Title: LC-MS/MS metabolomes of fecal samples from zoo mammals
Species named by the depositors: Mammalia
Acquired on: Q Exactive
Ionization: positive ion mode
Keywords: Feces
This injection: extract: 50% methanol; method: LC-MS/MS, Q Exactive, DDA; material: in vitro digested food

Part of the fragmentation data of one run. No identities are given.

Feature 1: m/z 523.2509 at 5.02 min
• 157.0051, 15
• 173.8371, 14
• 361.1999, 103
• 523.2513, 1000

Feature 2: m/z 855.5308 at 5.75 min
• 355.2628, 47
• 447.2444, 595
• 448.2498, 49
• 465.2520, 1000
• 466.2566, 73
• 483.2637, 76
• 488.2676, 211

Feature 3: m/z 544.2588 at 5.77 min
• 124.0940, 53
• 147.9313, 51
• 215.1818, 56
• 253.1953, 277
• 286.2244, 51
• 311.1764, 49
• 390.1662, 61
• 390.8275, 55
• 404.1794, 183
• 406.1579, 66
• 408.1725, 522
• 409.1789, 233
• 422.1907, 274
• 424.1694, 71
• 426.1852, 1000
• 427.1896, 242
• 440.1618, 59
• 444.1952, 414
• 445.2053, 101
• 462.2034, 106
• 542.5507, 51

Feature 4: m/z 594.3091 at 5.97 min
• 61.9045, 12
• 123.0222, 14
• 254.7892, 18
• 559.3939, 19
• 576.3040, 121
• 577.3032, 23
• 594.3105, 1000

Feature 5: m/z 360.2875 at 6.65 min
• 81.0699, 814
• 95.0855, 819
• 96.0888, 587
• 107.0854, 524
• 109.1011, 885
• 110.1045, 755
• 121.1010, 562
• 122.1045, 577
• 135.1167, 714
• 136.1201, 828
• 148.1201, 659
• 150.1359, 654
• 162.1358, 707
• 216.1826, 778
• 217.1856, 669
• 222.1568, 569
• 223.1593, 536
• 248.1723, 688
• 249.1752, 944
• 263.1908, 680
• 277.2066, 607
• 360.2876, 1000

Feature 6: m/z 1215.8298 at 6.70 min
• 431.2462, 199
• 449.2567, 537
• 467.2677, 135
• 472.2728, 105
• 823.5381, 1000
• 824.5413, 129

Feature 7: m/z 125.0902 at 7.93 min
• 81.0145, 35
• 83.0603, 328
• 84.0444, 40
• 107.0604, 62
• 125.0906, 1000

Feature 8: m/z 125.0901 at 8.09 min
• 83.0604, 289
• 107.0603, 66
• 125.0906, 1000

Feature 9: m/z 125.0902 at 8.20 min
• 83.0604, 342
• 84.0636, 32
• 107.0606, 57
• 125.0906, 1000

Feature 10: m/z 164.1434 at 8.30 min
• 122.0964, 106
• 123.0916, 943
• 124.0870, 402
• 164.1434, 1000

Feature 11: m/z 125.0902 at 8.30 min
• 83.0603, 331
• 84.0639, 35
• 107.0603, 47
• 125.0906, 1000

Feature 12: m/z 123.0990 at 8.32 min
• 82.0651, 1000
